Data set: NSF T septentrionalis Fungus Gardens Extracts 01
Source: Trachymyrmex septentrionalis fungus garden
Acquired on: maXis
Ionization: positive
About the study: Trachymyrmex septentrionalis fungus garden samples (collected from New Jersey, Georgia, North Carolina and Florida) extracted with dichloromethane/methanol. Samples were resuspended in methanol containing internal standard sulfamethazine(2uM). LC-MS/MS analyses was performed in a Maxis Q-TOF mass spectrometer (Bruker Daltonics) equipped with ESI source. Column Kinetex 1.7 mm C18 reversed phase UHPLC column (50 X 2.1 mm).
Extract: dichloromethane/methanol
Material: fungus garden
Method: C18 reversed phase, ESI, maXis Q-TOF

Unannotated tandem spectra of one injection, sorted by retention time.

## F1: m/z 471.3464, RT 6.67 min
  (189.165, 364)
  (235.168, 383)
  (257.139, 183)
  (271.267, 177)
  (291.140, 175)
  (407.328, 245)
  (408.339, 218)
  (425.339, 346)
  (426.344, 175)
  (471.349, 999)

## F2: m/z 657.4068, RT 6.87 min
  (201.074, 137)
  (365.137, 229)
  (430.341, 136)
  (437.255, 150)
  (509.217, 137)
  (557.247, 136)
  (581.199, 181)
  (595.209, 196)
  (655.408, 204)
  (657.412, 999)

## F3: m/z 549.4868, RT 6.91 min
  (202.093, 100)
  (293.116, 114)
  (354.121, 109)
  (354.245, 103)
  (355.219, 108)
  (465.335, 104)
  (491.311, 201)
  (530.348, 101)
  (547.357, 999)
  (549.481, 223)

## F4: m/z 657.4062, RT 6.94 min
  (467.199, 52)
  (509.176, 92)
  (510.190, 57)
  (552.227, 45)
  (568.229, 142)
  (583.258, 67)
  (609.228, 49)
  (655.242, 127)
  (655.468, 54)
  (657.410, 999)

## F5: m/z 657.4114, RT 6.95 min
  (442.340, 72)
  (509.178, 165)
  (563.225, 72)
  (568.224, 97)
  (569.239, 76)
  (569.272, 67)
  (583.258, 70)
  (584.237, 87)
  (655.275, 80)
  (657.405, 999)

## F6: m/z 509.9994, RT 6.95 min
  (195.107, 464)
  (237.007, 379)
  (239.236, 807)
  (313.272, 999)
  (314.275, 446)
  (327.224, 575)
  (341.289, 459)
  (368.275, 388)
  (424.472, 767)
  (504.320, 450)

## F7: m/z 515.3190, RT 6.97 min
  (189.135, 64)
  (195.005, 57)
  (227.072, 61)
  (253.193, 65)
  (301.066, 58)
  (323.128, 52)
  (325.028, 53)
  (512.378, 96)
  (513.386, 116)
  (515.319, 999)

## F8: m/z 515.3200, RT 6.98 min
  (228.057, 126)
  (243.096, 141)
  (308.195, 122)
  (357.213, 133)
  (408.157, 98)
  (456.342, 119)
  (473.266, 117)
  (513.279, 147)
  (513.397, 108)
  (515.320, 999)

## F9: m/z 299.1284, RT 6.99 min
  (195.065, 999)
  (196.071, 105)
  (221.093, 40)
  (266.106, 21)
  (281.088, 39)
  (281.120, 31)
  (282.087, 196)
  (283.086, 37)
  (297.114, 154)
  (299.128, 206)

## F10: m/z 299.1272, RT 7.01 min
  (195.066, 999)
  (196.069, 47)
  (253.082, 52)
  (254.093, 69)
  (267.067, 47)
  (281.081, 192)
  (282.090, 664)
  (283.093, 118)
  (297.112, 828)
  (299.128, 161)

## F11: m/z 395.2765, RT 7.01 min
  (195.061, 613)
  (197.128, 607)
  (209.105, 564)
  (226.062, 999)
  (250.073, 503)
  (257.144, 521)
  (264.192, 454)
  (283.043, 515)
  (317.117, 496)
  (388.157, 490)

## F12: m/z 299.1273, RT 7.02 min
  (179.038, 40)
  (195.064, 647)
  (196.072, 81)
  (253.082, 44)
  (254.094, 41)
  (281.079, 145)
  (282.088, 737)
  (283.091, 166)
  (297.114, 999)
  (299.125, 178)

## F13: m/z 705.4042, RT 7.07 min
  (184.073, 999)
  (187.162, 140)
  (347.131, 143)
  (436.166, 136)
  (473.312, 133)
  (537.482, 189)
  (543.355, 217)
  (562.495, 172)
  (702.418, 158)
  (705.400, 688)

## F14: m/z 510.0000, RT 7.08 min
  (229.194, 653)
  (231.145, 987)
  (261.109, 635)
  (263.241, 999)
  (287.169, 560)
  (308.107, 543)
  (395.487, 618)
  (442.480, 739)
  (449.266, 543)
  (507.313, 791)

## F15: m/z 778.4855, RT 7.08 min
  (184.074, 999)
  (246.988, 137)
  (259.150, 137)
  (261.222, 141)
  (395.274, 190)
  (607.259, 139)
  (674.436, 296)
  (675.450, 156)
  (693.996, 288)
  (778.476, 238)

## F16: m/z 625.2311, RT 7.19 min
  (493.186, 433)
  (493.217, 223)
  (494.221, 251)
  (503.212, 442)
  (504.219, 324)
  (538.229, 999)
  (553.240, 224)
  (565.215, 275)
  (597.235, 270)
  (622.022, 306)

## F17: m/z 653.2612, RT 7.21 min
  (575.226, 999)
  (576.227, 254)
  (594.238, 77)
  (603.222, 173)
  (604.230, 87)
  (605.225, 80)
  (621.234, 99)
  (635.260, 456)
  (636.253, 219)
  (637.256, 91)

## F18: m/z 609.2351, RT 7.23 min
  (505.216, 157)
  (535.188, 130)
  (536.203, 180)
  (547.238, 163)
  (549.214, 999)
  (550.216, 859)
  (551.220, 185)
  (553.241, 127)
  (591.260, 169)
  (609.235, 898)

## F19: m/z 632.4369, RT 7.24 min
  (270.133, 347)
  (282.135, 652)
  (300.144, 999)
  (300.298, 178)
  (390.339, 211)
  (402.336, 383)
  (420.346, 879)
  (438.354, 459)
  (564.390, 238)
  (582.401, 759)

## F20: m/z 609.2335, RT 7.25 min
  (201.127, 204)
  (257.151, 178)
  (505.225, 193)
  (507.376, 207)
  (537.253, 210)
  (549.213, 999)
  (550.214, 308)
  (551.229, 175)
  (607.383, 179)
  (607.418, 241)

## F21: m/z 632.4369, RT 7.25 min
  (265.250, 338)
  (282.135, 684)
  (300.149, 794)
  (364.311, 416)
  (376.319, 361)
  (390.344, 373)
  (402.337, 341)
  (420.349, 999)
  (421.347, 507)
  (582.392, 656)

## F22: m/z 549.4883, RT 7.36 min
  (223.071, 664)
  (246.129, 658)
  (253.143, 670)
  (325.083, 716)
  (478.282, 664)
  (511.337, 999)
  (520.335, 760)
  (528.469, 896)
  (535.213, 741)
  (549.484, 644)

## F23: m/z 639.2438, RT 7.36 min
  (184.072, 439)
  (517.225, 397)
  (535.235, 429)
  (536.233, 368)
  (552.239, 999)
  (561.205, 335)
  (579.221, 860)
  (580.228, 323)
  (621.239, 571)
  (639.244, 712)

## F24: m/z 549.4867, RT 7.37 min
  (249.086, 198)
  (277.113, 189)
  (351.250, 154)
  (401.143, 155)
  (402.160, 283)
  (405.158, 437)
  (420.181, 999)
  (465.302, 183)
  (489.287, 239)
  (535.209, 215)

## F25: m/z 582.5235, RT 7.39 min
  (213.103, 134)
  (213.134, 141)
  (225.219, 145)
  (234.133, 176)
  (285.197, 151)
  (347.295, 999)
  (348.296, 279)
  (379.202, 139)
  (535.283, 132)
  (540.384, 142)

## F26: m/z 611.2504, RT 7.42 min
  (533.217, 999)
  (534.231, 240)
  (551.247, 177)
  (561.215, 208)
  (561.237, 226)
  (562.220, 193)
  (579.206, 147)
  (593.236, 765)
  (594.250, 135)
  (611.245, 831)

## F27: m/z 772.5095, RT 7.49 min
  (184.078, 267)
  (261.218, 191)
  (317.246, 182)
  (335.257, 172)
  (595.475, 999)
  (596.461, 199)
  (609.456, 706)
  (610.447, 195)
  (611.463, 124)
  (770.550, 158)

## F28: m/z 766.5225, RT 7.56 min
  (184.075, 893)
  (198.975, 261)
  (277.214, 332)
  (427.153, 198)
  (455.232, 226)
  (467.371, 999)
  (468.375, 177)
  (589.487, 593)
  (590.516, 170)
  (607.491, 484)

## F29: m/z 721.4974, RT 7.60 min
  (184.073, 676)
  (185.078, 86)
  (299.258, 87)
  (325.277, 67)
  (549.489, 999)
  (550.491, 402)
  (551.502, 758)
  (552.502, 167)
  (688.462, 79)
  (689.455, 47)

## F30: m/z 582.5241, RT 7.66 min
  (245.145, 100)
  (268.098, 88)
  (288.171, 99)
  (313.135, 100)
  (319.237, 99)
  (347.293, 999)
  (348.292, 283)
  (352.201, 90)
  (392.053, 81)
  (537.260, 112)

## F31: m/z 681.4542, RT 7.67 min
  (184.073, 161)
  (227.122, 95)
  (313.274, 171)
  (391.216, 89)
  (400.239, 84)
  (645.428, 88)
  (649.443, 97)
  (679.384, 111)
  (679.475, 207)
  (681.452, 999)

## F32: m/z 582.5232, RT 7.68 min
  (203.067, 160)
  (341.305, 117)
  (347.296, 999)
  (348.299, 213)
  (349.298, 333)
  (398.240, 131)
  (449.154, 155)
  (469.290, 131)
  (483.374, 174)
  (507.693, 123)

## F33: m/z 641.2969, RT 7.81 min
  (493.186, 141)
  (504.222, 83)
  (508.248, 91)
  (552.238, 372)
  (567.222, 124)
  (581.280, 154)
  (583.258, 102)
  (609.265, 138)
  (639.244, 201)
  (641.297, 999)

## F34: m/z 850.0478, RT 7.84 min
  (184.074, 380)
  (185.077, 91)
  (186.074, 48)
  (203.189, 35)
  (314.273, 47)
  (674.429, 62)
  (675.978, 35)
  (808.003, 999)
  (809.004, 140)
  (847.554, 44)

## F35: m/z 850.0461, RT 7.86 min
  (184.073, 794)
  (185.074, 85)
  (313.885, 38)
  (551.505, 100)
  (796.575, 48)
  (808.002, 999)
  (809.009, 226)
  (846.449, 46)
  (846.597, 47)
  (847.506, 38)

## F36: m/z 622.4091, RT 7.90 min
  (180.142, 480)
  (271.127, 196)
  (278.112, 196)
  (352.151, 999)
  (482.396, 253)
  (563.265, 238)
  (565.283, 424)
  (574.337, 187)
  (606.286, 277)
  (619.418, 218)

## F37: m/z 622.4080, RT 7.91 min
  (180.136, 325)
  (278.116, 227)
  (313.272, 303)
  (352.152, 564)
  (481.388, 431)
  (552.269, 856)
  (553.274, 367)
  (563.221, 266)
  (565.281, 999)
  (566.286, 247)

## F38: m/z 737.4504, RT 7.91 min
  (459.222, 112)
  (519.298, 60)
  (549.487, 747)
  (550.489, 421)
  (551.502, 659)
  (552.512, 88)
  (573.412, 106)
  (735.433, 75)
  (735.510, 68)
  (737.445, 999)

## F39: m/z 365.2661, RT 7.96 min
  (185.076, 102)
  (223.028, 129)
  (225.087, 124)
  (248.094, 119)
  (305.174, 127)
  (365.271, 999)

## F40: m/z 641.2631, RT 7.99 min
  (505.219, 517)
  (510.253, 506)
  (537.253, 890)
  (554.263, 664)
  (581.260, 999)
  (582.250, 433)
  (583.242, 550)
  (595.262, 479)
  (623.256, 651)
  (624.250, 504)

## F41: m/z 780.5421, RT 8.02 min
  (184.075, 999)
  (313.279, 265)
  (467.373, 845)
  (507.406, 315)
  (554.006, 282)
  (589.486, 378)
  (590.489, 358)
  (607.501, 243)
  (630.409, 270)
  (631.424, 232)

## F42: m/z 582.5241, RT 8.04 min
  (211.100, 57)
  (227.058, 55)
  (291.188, 52)
  (347.296, 999)
  (348.299, 188)
  (411.265, 60)
  (428.354, 110)
  (448.232, 54)
  (512.364, 59)
  (545.321, 56)

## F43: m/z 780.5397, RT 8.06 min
  (184.075, 842)
  (277.216, 160)
  (392.182, 164)
  (467.374, 999)
  (468.378, 327)
  (521.417, 312)
  (522.420, 170)
  (589.483, 754)
  (590.485, 276)
  (630.414, 607)

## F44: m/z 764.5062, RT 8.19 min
  (184.071, 930)
  (198.973, 854)
  (479.372, 999)
  (480.374, 372)
  (507.395, 397)
  (551.504, 466)
  (571.466, 441)
  (572.477, 428)
  (761.487, 444)
  (762.461, 355)

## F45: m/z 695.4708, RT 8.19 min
  (435.345, 26)
  (553.469, 30)
  (640.275, 22)
  (661.435, 22)
  (663.444, 25)
  (665.465, 67)
  (692.425, 29)
  (692.467, 30)
  (693.457, 78)
  (695.468, 999)

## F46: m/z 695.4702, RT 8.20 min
  (186.084, 11)
  (296.228, 10)
  (395.186, 12)
  (553.444, 23)
  (631.447, 11)
  (634.415, 16)
  (665.460, 40)
  (693.449, 81)
  (693.520, 19)
  (695.470, 999)

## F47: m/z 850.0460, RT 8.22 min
  (184.074, 215)
  (344.249, 34)
  (436.307, 64)
  (493.720, 32)
  (624.349, 28)
  (731.549, 28)
  (808.003, 999)
  (808.999, 189)
  (846.498, 39)
  (847.527, 43)

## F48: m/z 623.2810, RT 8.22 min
  (357.322, 71)
  (518.196, 108)
  (551.260, 73)
  (573.218, 177)
  (574.217, 88)
  (605.252, 100)
  (605.280, 90)
  (606.271, 117)
  (621.257, 85)
  (623.282, 999)

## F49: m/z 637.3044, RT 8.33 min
  (337.023, 304)
  (393.086, 362)
  (525.181, 486)
  (526.185, 131)
  (551.266, 170)
  (552.270, 742)
  (553.275, 204)
  (581.242, 999)
  (582.248, 312)
  (637.299, 133)

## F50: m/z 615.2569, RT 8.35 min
  (203.052, 248)
  (235.210, 61)
  (411.360, 57)
  (451.351, 58)
  (510.210, 62)
  (539.242, 999)
  (540.243, 472)
  (541.248, 130)
  (612.277, 57)
  (613.408, 430)

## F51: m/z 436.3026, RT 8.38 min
  (194.060, 164)
  (201.164, 184)
  (217.155, 111)
  (223.102, 128)
  (257.225, 111)
  (259.246, 113)
  (287.127, 160)
  (363.801, 114)
  (377.296, 143)
  (436.301, 999)

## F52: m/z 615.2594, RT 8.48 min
  (207.103, 169)
  (284.088, 190)
  (419.179, 169)
  (539.243, 999)
  (540.245, 666)
  (549.239, 192)
  (567.450, 167)
  (612.416, 277)
  (612.958, 296)
  (613.415, 195)

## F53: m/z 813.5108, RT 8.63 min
  (184.075, 97)
  (199.155, 18)
  (261.220, 16)
  (277.212, 23)
  (291.199, 20)
  (519.297, 51)
  (520.291, 43)
  (521.301, 19)
  (535.287, 80)
  (813.513, 999)

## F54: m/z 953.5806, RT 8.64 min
  (259.202, 20)
  (313.270, 13)
  (314.273, 13)
  (333.236, 18)
  (590.511, 14)
  (611.273, 11)
  (659.348, 16)
  (697.351, 14)
  (950.573, 22)
  (953.579, 999)

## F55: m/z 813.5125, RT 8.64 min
  (184.075, 244)
  (519.294, 78)
  (535.287, 45)
  (597.498, 28)
  (598.492, 26)
  (599.322, 32)
  (616.515, 26)
  (811.498, 31)
  (811.580, 28)
  (813.511, 999)

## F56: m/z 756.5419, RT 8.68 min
  (184.074, 839)
  (185.073, 96)
  (272.260, 110)
  (314.282, 89)
  (317.254, 119)
  (338.279, 111)
  (597.485, 999)
  (598.490, 596)
  (599.495, 103)
  (711.955, 120)

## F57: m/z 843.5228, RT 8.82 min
  (184.075, 77)
  (243.211, 35)
  (299.164, 36)
  (324.217, 34)
  (425.297, 36)
  (519.295, 65)
  (565.294, 65)
  (794.819, 38)
  (841.559, 63)
  (843.521, 999)

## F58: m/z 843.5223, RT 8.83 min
  (184.079, 80)
  (304.987, 44)
  (315.230, 40)
  (341.136, 35)
  (519.322, 45)
  (530.380, 32)
  (565.292, 34)
  (841.549, 40)
  (841.615, 45)
  (843.521, 999)

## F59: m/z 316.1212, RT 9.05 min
  (197.085, 126)
  (213.031, 78)
  (217.027, 67)
  (260.057, 999)
  (261.063, 90)
  (262.057, 639)
  (273.104, 69)
  (300.091, 102)
  (306.974, 75)
  (316.117, 784)

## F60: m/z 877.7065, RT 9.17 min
  (184.072, 25)
  (287.239, 21)
  (439.357, 999)
  (440.360, 256)
  (441.370, 177)

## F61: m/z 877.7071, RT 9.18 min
  (184.074, 231)
  (303.256, 229)
  (331.282, 207)
  (439.356, 999)
  (440.359, 207)
  (441.370, 615)
  (602.284, 237)
  (873.597, 243)
  (874.563, 280)
  (875.580, 346)

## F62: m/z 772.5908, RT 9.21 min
  (184.074, 999)
  (257.226, 178)
  (274.252, 247)
  (275.236, 408)
  (292.265, 453)
  (300.289, 522)
  (392.350, 97)
  (556.507, 100)
  (574.523, 336)
  (575.521, 150)

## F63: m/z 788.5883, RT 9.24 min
  (184.072, 999)
  (185.077, 259)
  (257.225, 308)
  (261.217, 202)
  (275.235, 224)
  (290.247, 336)
  (300.289, 537)
  (301.294, 213)
  (532.503, 212)
  (608.528, 211)

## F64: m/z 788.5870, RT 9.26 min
  (184.074, 999)
  (185.082, 176)
  (186.082, 171)
  (259.204, 180)
  (300.285, 163)
  (313.273, 229)
  (314.270, 173)
  (573.498, 210)
  (590.501, 139)
  (606.546, 214)

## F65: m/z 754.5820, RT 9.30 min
  (245.225, 819)
  (257.225, 751)
  (259.204, 419)
  (274.250, 950)
  (275.240, 999)
  (292.266, 519)
  (300.290, 574)
  (364.355, 600)
  (556.503, 979)
  (574.512, 493)

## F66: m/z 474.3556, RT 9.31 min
  (248.085, 103)
  (249.066, 198)
  (305.130, 438)
  (360.209, 198)
  (361.196, 426)
  (362.201, 242)
  (362.231, 569)
  (415.283, 108)
  (472.346, 116)
  (474.354, 999)

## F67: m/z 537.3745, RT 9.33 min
  (215.176, 105)
  (225.112, 70)
  (257.063, 107)
  (281.133, 125)
  (281.308, 70)
  (282.280, 127)
  (313.268, 107)
  (423.956, 71)
  (492.520, 69)
  (537.380, 999)

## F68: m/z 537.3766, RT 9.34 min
  (211.052, 179)
  (225.110, 210)
  (274.174, 177)
  (282.278, 356)
  (292.261, 208)
  (318.207, 177)
  (440.776, 197)
  (455.816, 179)
  (535.372, 250)
  (537.372, 999)

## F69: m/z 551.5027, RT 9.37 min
  (215.068, 176)
  (225.118, 154)
  (264.156, 187)
  (295.136, 160)
  (339.287, 185)
  (430.118, 156)
  (466.368, 185)
  (549.407, 215)
  (549.507, 409)
  (551.499, 999)

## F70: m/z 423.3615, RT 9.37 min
  (173.135, 307)
  (231.172, 380)
  (256.214, 232)
  (267.211, 864)
  (269.228, 746)
  (283.243, 305)
  (297.262, 266)
  (349.294, 271)
  (405.353, 840)
  (423.365, 999)

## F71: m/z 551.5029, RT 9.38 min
  (174.126, 174)
  (204.129, 144)
  (235.046, 160)
  (251.261, 169)
  (313.219, 290)
  (331.168, 174)
  (549.382, 273)
  (549.478, 144)
  (549.520, 380)
  (551.503, 999)

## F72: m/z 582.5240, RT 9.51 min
  (347.294, 999)
  (348.298, 207)
  (373.312, 84)
  (399.322, 108)
  (415.355, 512)
  (416.357, 79)
  (427.353, 242)
  (441.376, 79)
  (483.422, 328)
  (484.429, 140)

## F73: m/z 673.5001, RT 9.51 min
  (239.092, 60)
  (255.084, 42)
  (313.267, 51)
  (377.264, 45)
  (396.267, 32)
  (498.342, 37)
  (611.465, 48)
  (670.496, 36)
  (671.474, 54)
  (673.501, 999)

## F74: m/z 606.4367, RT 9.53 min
  (217.126, 130)
  (276.159, 172)
  (277.156, 103)
  (304.152, 213)
  (322.165, 999)
  (323.166, 355)
  (388.284, 183)
  (434.296, 254)
  (547.266, 115)
  (606.435, 241)

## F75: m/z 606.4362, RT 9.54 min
  (217.119, 71)
  (276.161, 406)
  (277.161, 103)
  (304.154, 275)
  (322.163, 999)
  (323.169, 160)
  (388.289, 55)
  (434.291, 211)
  (435.291, 81)
  (546.406, 92)

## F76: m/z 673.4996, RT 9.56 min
  (193.087, 80)
  (222.083, 108)
  (229.141, 116)
  (237.074, 76)
  (239.092, 163)
  (319.225, 120)
  (335.218, 103)
  (391.263, 73)
  (671.485, 308)
  (673.503, 999)

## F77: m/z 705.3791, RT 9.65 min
  (193.049, 235)
  (205.082, 75)
  (211.062, 113)
  (297.112, 999)
  (298.120, 288)
  (302.150, 65)
  (356.063, 56)
  (359.023, 77)
  (563.503, 145)
  (703.507, 77)

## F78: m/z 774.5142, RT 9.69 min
  (184.074, 470)
  (185.075, 52)
  (334.166, 80)
  (335.253, 71)
  (352.170, 61)
  (693.992, 71)
  (714.492, 211)
  (715.488, 94)
  (719.517, 94)
  (774.512, 999)

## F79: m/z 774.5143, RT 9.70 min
  (184.074, 947)
  (185.082, 56)
  (334.164, 61)
  (335.162, 84)
  (575.499, 60)
  (693.999, 136)
  (714.488, 190)
  (715.500, 83)
  (719.510, 186)
  (774.512, 999)

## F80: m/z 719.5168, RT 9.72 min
  (327.079, 199)
  (453.220, 301)
  (549.484, 611)
  (551.505, 999)
  (575.503, 244)
  (576.504, 467)
  (579.360, 326)
  (593.374, 401)
  (594.380, 157)
  (719.517, 407)

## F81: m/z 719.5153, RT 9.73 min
  (453.223, 218)
  (549.486, 664)
  (550.488, 158)
  (551.504, 999)
  (575.504, 316)
  (576.510, 297)
  (579.360, 142)
  (593.373, 344)
  (594.381, 148)
  (719.518, 448)

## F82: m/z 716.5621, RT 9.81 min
  (208.204, 249)
  (252.270, 225)
  (264.270, 999)
  (453.215, 534)
  (518.502, 243)
  (575.500, 671)
  (576.511, 330)
  (579.357, 408)
  (593.376, 583)
  (594.382, 233)

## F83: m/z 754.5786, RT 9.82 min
  (245.226, 999)
  (257.226, 775)
  (258.221, 264)
  (274.251, 951)
  (275.238, 748)
  (292.260, 614)
  (556.502, 277)
  (574.521, 310)
  (602.440, 262)
  (711.945, 322)

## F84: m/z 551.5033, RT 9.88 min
  (192.090, 173)
  (212.089, 161)
  (257.157, 205)
  (271.082, 184)
  (287.103, 176)
  (327.294, 233)
  (353.181, 188)
  (548.531, 165)
  (549.503, 293)
  (551.507, 999)

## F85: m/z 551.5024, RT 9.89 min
  (190.970, 112)
  (208.214, 158)
  (235.238, 133)
  (273.144, 124)
  (296.250, 119)
  (465.357, 252)
  (505.338, 115)
  (532.562, 140)
  (549.486, 313)
  (551.507, 999)

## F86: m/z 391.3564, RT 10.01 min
  (181.123, 466)
  (201.133, 244)
  (209.150, 247)
  (225.043, 292)
  (237.189, 319)
  (251.203, 204)
  (268.182, 532)
  (269.186, 289)
  (297.223, 216)
  (391.360, 999)

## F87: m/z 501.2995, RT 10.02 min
  (175.037, 53)
  (193.049, 748)
  (194.053, 117)
  (211.060, 646)
  (212.065, 82)
  (297.112, 999)
  (298.114, 186)
  (397.236, 44)

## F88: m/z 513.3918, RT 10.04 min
  (187.150, 44)
  (226.179, 39)
  (231.136, 40)
  (235.095, 999)
  (236.101, 40)
  (310.137, 45)
  (382.102, 48)
  (448.429, 43)
  (481.367, 134)
  (513.388, 100)

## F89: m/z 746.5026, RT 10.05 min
  (195.003, 999)
  (196.007, 49)
  (262.254, 141)
  (551.504, 246)
  (552.508, 129)
  (553.507, 52)
  (573.484, 143)
  (574.489, 73)
  (591.489, 49)
  (743.513, 62)

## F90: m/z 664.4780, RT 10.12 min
  (233.259, 102)
  (260.129, 108)
  (290.206, 105)
  (495.268, 131)
  (552.352, 801)
  (553.359, 194)
  (661.475, 156)
  (661.545, 113)
  (662.498, 260)
  (664.483, 999)

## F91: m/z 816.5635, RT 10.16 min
  (184.071, 97)
  (283.121, 280)
  (323.110, 93)
  (362.160, 69)
  (380.177, 72)
  (756.532, 141)
  (813.561, 69)
  (814.543, 248)
  (815.035, 136)
  (816.557, 999)

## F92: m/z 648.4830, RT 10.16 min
  (190.121, 269)
  (286.145, 851)
  (287.151, 385)
  (304.152, 437)
  (360.215, 298)
  (378.223, 999)
  (379.226, 385)
  (406.222, 629)
  (407.225, 353)
  (519.363, 277)

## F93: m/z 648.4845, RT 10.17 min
  (177.090, 155)
  (226.124, 216)
  (286.142, 334)
  (304.155, 167)
  (378.225, 999)
  (379.228, 308)
  (406.221, 273)
  (407.225, 146)
  (519.371, 170)
  (648.489, 143)

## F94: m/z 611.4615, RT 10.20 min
  (221.042, 61)
  (259.207, 100)
  (273.228, 62)
  (287.231, 115)
  (365.314, 74)
  (377.316, 78)
  (405.387, 61)
  (411.364, 68)
  (423.363, 999)
  (424.366, 403)

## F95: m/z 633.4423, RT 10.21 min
  (211.093, 151)
  (433.304, 98)
  (434.303, 93)
  (463.361, 62)
  (521.299, 251)
  (522.316, 61)
  (523.318, 61)
  (630.471, 88)
  (631.496, 656)
  (633.444, 999)

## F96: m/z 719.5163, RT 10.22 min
  (327.076, 168)
  (453.219, 373)
  (454.219, 218)
  (549.487, 587)
  (550.493, 196)
  (551.500, 999)
  (579.358, 260)
  (593.376, 644)
  (594.382, 165)
  (719.514, 633)

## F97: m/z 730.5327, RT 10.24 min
  (193.080, 402)
  (221.078, 323)
  (263.235, 408)
  (290.132, 338)
  (555.405, 310)
  (589.516, 702)
  (590.530, 560)
  (593.379, 727)
  (618.391, 334)
  (728.504, 999)

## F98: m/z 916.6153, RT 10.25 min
  (309.276, 53)
  (324.154, 47)
  (361.178, 44)
  (378.191, 96)
  (421.210, 43)
  (627.409, 45)
  (856.594, 69)
  (901.550, 52)
  (914.596, 109)
  (916.613, 999)

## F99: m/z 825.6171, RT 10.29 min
  (288.161, 164)
  (334.163, 913)
  (335.173, 355)
  (350.164, 168)
  (352.177, 999)
  (480.332, 409)
  (551.507, 402)
  (754.378, 149)
  (823.613, 182)
  (825.617, 192)

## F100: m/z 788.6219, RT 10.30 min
  (184.073, 584)
  (185.073, 205)
  (280.270, 365)
  (590.549, 260)
  (591.567, 174)
  (608.562, 999)
  (609.560, 189)
  (626.573, 200)
  (733.535, 211)
  (785.519, 170)

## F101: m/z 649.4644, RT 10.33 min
  (179.104, 49)
  (213.075, 93)
  (268.208, 46)
  (475.301, 56)
  (535.320, 115)
  (537.342, 176)
  (538.360, 57)
  (589.438, 72)
  (647.450, 282)
  (649.465, 999)

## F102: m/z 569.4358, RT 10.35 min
  (213.076, 215)
  (237.139, 145)
  (251.139, 200)
  (282.279, 257)
  (307.203, 321)
  (311.311, 130)
  (312.335, 161)
  (363.270, 999)
  (364.270, 134)
  (569.429, 732)

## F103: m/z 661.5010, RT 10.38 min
  (308.171, 72)
  (309.157, 93)
  (349.235, 180)
  (350.238, 144)
  (405.256, 55)
  (508.365, 61)
  (509.428, 78)
  (659.482, 123)
  (659.543, 75)
  (661.502, 999)

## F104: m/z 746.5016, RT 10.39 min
  (195.002, 937)
  (308.150, 75)
  (551.502, 366)
  (552.504, 142)
  (573.484, 107)
  (632.411, 75)
  (684.515, 153)
  (685.525, 77)
  (733.528, 91)
  (744.537, 999)

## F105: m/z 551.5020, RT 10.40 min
  (208.074, 164)
  (264.283, 156)
  (281.050, 171)
  (282.274, 137)
  (285.107, 242)
  (341.126, 142)
  (342.929, 197)
  (407.178, 177)
  (467.432, 143)
  (551.504, 999)

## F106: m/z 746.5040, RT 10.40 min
  (195.003, 999)
  (551.502, 252)
  (552.501, 90)
  (553.516, 69)
  (573.487, 117)
  (574.486, 59)
  (684.516, 137)
  (685.518, 51)
  (744.538, 694)
  (746.502, 68)

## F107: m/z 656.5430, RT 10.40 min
  (179.069, 160)
  (213.143, 168)
  (261.222, 232)
  (277.215, 252)
  (300.291, 210)
  (313.276, 484)
  (467.363, 430)
  (468.369, 192)
  (507.403, 999)
  (508.409, 373)

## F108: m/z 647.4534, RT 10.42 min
  (175.116, 102)
  (211.057, 99)
  (225.112, 264)
  (313.273, 148)
  (325.201, 104)
  (375.305, 98)
  (377.322, 121)
  (519.362, 100)
  (587.430, 101)
  (647.459, 999)

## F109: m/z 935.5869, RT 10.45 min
  (217.099, 43)
  (591.265, 37)
  (601.536, 35)
  (657.266, 41)
  (767.476, 99)
  (931.541, 35)
  (931.628, 40)
  (933.580, 45)
  (933.708, 41)
  (935.584, 999)

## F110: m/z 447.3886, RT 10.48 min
  (175.107, 157)
  (183.115, 145)
  (185.132, 254)
  (211.149, 170)
  (213.167, 190)
  (271.210, 195)
  (281.229, 226)
  (353.317, 152)
  (393.354, 999)
  (394.353, 394)

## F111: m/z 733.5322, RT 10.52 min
  (172.145, 173)
  (327.082, 278)
  (345.182, 387)
  (453.218, 234)
  (467.237, 635)
  (593.376, 974)
  (594.391, 381)
  (719.508, 297)
  (720.531, 241)
  (733.529, 999)

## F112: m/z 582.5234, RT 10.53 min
  (310.328, 96)
  (347.297, 999)
  (348.293, 219)
  (359.304, 94)
  (361.319, 79)
  (413.345, 98)
  (415.352, 411)
  (427.351, 90)
  (483.420, 85)
  (484.427, 170)

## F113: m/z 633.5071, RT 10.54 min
  (192.142, 101)
  (262.117, 64)
  (264.123, 88)
  (285.014, 75)
  (313.273, 62)
  (321.252, 73)
  (631.488, 105)
  (631.528, 64)
  (631.595, 110)
  (633.504, 999)

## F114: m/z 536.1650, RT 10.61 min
  (265.221, 109)
  (281.049, 313)
  (282.277, 147)
  (299.059, 999)
  (301.048, 131)
  (327.965, 196)
  (344.990, 170)
  (346.974, 144)
  (415.033, 114)
  (416.045, 125)

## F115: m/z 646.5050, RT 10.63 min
  (187.113, 104)
  (198.140, 46)
  (199.156, 58)
  (251.179, 131)
  (296.220, 46)
  (337.231, 64)
  (377.319, 999)
  (378.323, 439)
  (379.329, 53)
  (425.346, 96)

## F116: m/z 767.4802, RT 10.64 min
  (198.975, 476)
  (503.266, 94)
  (551.499, 92)
  (575.502, 84)
  (576.510, 123)
  (595.472, 136)
  (763.536, 129)
  (764.535, 227)
  (765.476, 255)
  (767.483, 999)

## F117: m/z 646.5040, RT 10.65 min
  (177.090, 195)
  (193.122, 410)
  (251.182, 109)
  (337.234, 299)
  (377.319, 999)
  (378.324, 333)
  (379.322, 122)
  (393.317, 209)
  (425.350, 103)
  (646.511, 130)

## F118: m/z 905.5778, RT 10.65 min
  (567.259, 166)
  (568.266, 111)
  (626.270, 127)
  (627.278, 433)
  (628.279, 139)
  (629.284, 51)
  (902.101, 31)
  (902.604, 33)
  (903.535, 66)
  (905.578, 999)
